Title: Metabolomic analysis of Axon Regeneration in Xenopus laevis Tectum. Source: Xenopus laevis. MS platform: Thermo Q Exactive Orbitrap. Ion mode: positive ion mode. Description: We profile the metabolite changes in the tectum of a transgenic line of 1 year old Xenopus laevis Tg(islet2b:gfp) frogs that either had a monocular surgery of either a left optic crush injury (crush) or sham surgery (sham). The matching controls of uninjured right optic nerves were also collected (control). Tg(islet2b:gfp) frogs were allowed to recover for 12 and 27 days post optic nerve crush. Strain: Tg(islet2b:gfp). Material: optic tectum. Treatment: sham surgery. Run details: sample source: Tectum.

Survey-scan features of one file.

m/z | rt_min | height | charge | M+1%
422.192 | 4.36 | 9.2e4 | - | -
233.200 | 4.36 | 8.8e4 | - | -
216.195 | 4.36 | 8.7e4 | - | -
476.239 | 4.36 | 8.2e4 | - | -
342.094 | 4.36 | 8.0e4 | - | -
396.177 | 4.36 | 7.9e4 | - | -
382.161 | 4.36 | 7.9e4 | - | -
155.075 | 4.36 | 7.5e4 | - | -
83.086 | 4.37 | 1.3e5 | - | -
819.508 | 4.37 | 1.1e5 | - | -
141.102 | 4.39 | 2.5e5 | - | -
159.112 | 4.39 | 2.0e5 | - | -
170.128 | 4.39 | 1.7e5 | - | -
317.279 | 4.39 | 1.6e5 | - | -
158.117 | 4.39 | 1.5e5 | - | -
295.128 | 4.39 | 1.4e5 | - | -
740.484 | 4.39 | 8.9e4 | - | -
700.452 | 4.41 | 1.7e5 | - | -
508.302 | 4.41 | 1.6e5 | - | -
324.150 | 4.41 | 1.1e5 | - | -
378.197 | 4.41 | 1.0e5 | - | -
225.159 | 4.41 | 8.8e4 | - | -
172.133 | 4.41 | 7.5e4 | - | -
205.079 | 4.43 | 4.0e5 | - | -
83.056 | 4.46 | 2.4e5 | - | -
167.154 | 4.46 | 1.9e5 | - | -
119.144 | 4.46 | 6.7e4 | - | -
195.098 | 4.48 | 3.4e5 | - | -
211.143 | 4.48 | 3.2e5 | - | -
554.286 | 4.48 | 2.7e5 | 1 | 25
284.206 | 4.48 | 9.2e4 | - | -
304.247 | 4.48 | 8.2e4 | - | -
206.174 | 4.48 | 8.1e4 | - | -
197.128 | 4.48 | 7.7e4 | - | -
767.539 | 4.48 | 6.9e4 | - | -
74.060 | 4.50 | 1.7e5 | - | -
91.113 | 4.51 | 8.5e5 | - | -
104.071 | 4.51 | 1.7e5 | - | -
427.244 | 4.51 | 1.6e5 | - | -
210.128 | 4.51 | 9.3e4 | - | -
